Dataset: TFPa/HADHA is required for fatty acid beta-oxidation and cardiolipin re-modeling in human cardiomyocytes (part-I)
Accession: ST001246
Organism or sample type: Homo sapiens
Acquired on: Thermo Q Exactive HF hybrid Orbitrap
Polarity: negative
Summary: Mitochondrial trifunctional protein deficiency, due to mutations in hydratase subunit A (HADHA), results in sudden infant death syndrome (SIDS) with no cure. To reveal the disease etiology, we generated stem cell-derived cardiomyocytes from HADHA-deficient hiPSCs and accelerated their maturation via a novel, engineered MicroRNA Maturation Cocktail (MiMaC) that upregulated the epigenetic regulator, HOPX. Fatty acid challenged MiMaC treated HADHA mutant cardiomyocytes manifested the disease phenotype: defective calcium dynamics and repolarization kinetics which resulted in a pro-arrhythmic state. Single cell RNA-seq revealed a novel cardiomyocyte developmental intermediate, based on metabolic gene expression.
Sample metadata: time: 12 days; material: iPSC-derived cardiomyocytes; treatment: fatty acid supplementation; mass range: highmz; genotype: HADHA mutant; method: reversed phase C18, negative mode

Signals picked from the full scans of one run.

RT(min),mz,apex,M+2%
3.72,1354.7877,6.2e4,-
3.72,1213.7465,5.0e4,26
3.73,1614.0299,2.5e4,-
3.73,1662.0286,2.6e4,-
3.73,1615.0342,2.3e4,-
3.74,1638.0301,3.6e4,-
3.74,1663.0324,2.7e4,-
3.75,1970.2133,6.3e4,-
3.75,1472.3467,5.5e4,-
3.75,1590.9352,5.4e4,-
3.75,1235.1710,3.0e4,-
3.75,1591.4439,5.0e4,-
3.75,1631.4204,3.3e4,-
3.75,1295.6524,2.8e4,-
3.75,1307.6398,2.4e4,-
3.75,1268.6258,2.1e4,-
3.75,1674.9035,2.1e4,-
3.76,1211.1652,7.2e4,-
3.76,1560.9605,5.7e4,-
3.76,1251.7007,4.9e4,-
3.76,1202.6675,4.6e4,-
3.76,1287.6829,4.5e4,-
3.76,1572.4515,4.1e4,-
3.76,1318.6764,4.1e4,-
3.76,1589.9277,2.9e4,-
3.76,1845.5187,2.9e4,-
3.76,1208.1869,2.7e4,-
3.76,1242.1513,2.5e4,-
3.76,1853.9985,2.5e4,-
3.76,1641.9186,2.5e4,-
3.76,1569.9416,2.4e4,-
3.76,1992.1911,2.3e4,-
3.76,1668.4313,2.1e4,-
3.76,1768.0304,1.8e5,-
3.76,1572.9592,1.7e5,-
3.76,1994.2137,1.5e5,65
3.76,1231.6476,1.3e5,-
3.76,1935.8383,1.2e5,-
3.76,1936.1726,1.1e5,-
3.76,1928.5108,1.0e5,-
3.76,1291.6697,1.0e5,63
3.76,1935.5044,9.9e4,-
3.76,1271.6615,9.5e4,35
3.76,1241.6739,9.3e4,41
3.76,1948.2329,8.8e4,72
3.76,1203.6935,8.8e4,-
3.76,1207.6231,8.2e4,-
3.76,1205.1909,8.0e4,-
3.76,1928.1783,7.7e4,-
3.76,1540.0149,7.6e4,-
3.76,1215.1924,7.4e4,-
3.76,1601.9349,7.4e4,-
3.76,1566.0322,7.1e4,-
3.76,1583.9491,7.1e4,-
3.76,1331.6827,6.9e4,40
3.76,1758.0309,6.8e4,-
3.76,1516.8391,6.7e4,32
3.76,1747.0404,6.5e4,-
3.76,1432.9218,6.4e4,-
3.76,1277.6694,5.9e4,-
3.76,1921.1878,5.8e4,-
3.76,1234.2092,5.7e4,-
3.76,1664.0412,5.7e4,105
3.76,1955.4899,5.6e4,-
3.76,1955.1580,5.0e4,-
3.76,1210.1678,4.8e4,-
3.76,1251.6287,4.8e4,-
3.76,1233.1790,4.7e4,-
3.76,1954.8245,4.5e4,-
3.76,1397.7191,4.5e4,-
3.76,1246.1921,4.3e4,-
3.76,1829.4985,4.2e4,74
3.76,1309.7066,4.2e4,-
3.76,1221.1564,3.9e4,-
3.76,1578.9316,3.9e4,86
3.76,1766.0239,3.9e4,-
3.76,1383.7026,3.9e4,-
3.76,1776.0173,3.9e4,-
3.76,1323.6792,3.6e4,-
3.76,1983.2257,3.6e4,-
3.76,1598.9221,3.5e4,87
3.76,1787.5084,3.5e4,-
3.76,1217.6506,3.5e4,-
3.76,1254.6408,3.5e4,-
3.76,1564.0143,3.4e4,-
3.76,1814.0204,3.4e4,-
3.76,1226.1787,3.4e4,-
3.76,1964.1660,3.3e4,-
3.76,1797.0149,3.3e4,-
3.76,1255.1637,3.2e4,-
3.76,1785.0355,3.2e4,-
3.76,1654.9228,3.2e4,82
3.76,1214.1674,3.1e4,-
3.76,1264.6734,3.1e4,-
3.76,1983.7109,3.0e4,-
3.76,1391.7057,3.0e4,-
3.76,1860.9865,2.9e4,-
3.76,1969.1732,2.9e4,-
3.76,1818.0035,2.9e4,-
3.76,1279.6719,2.8e4,-
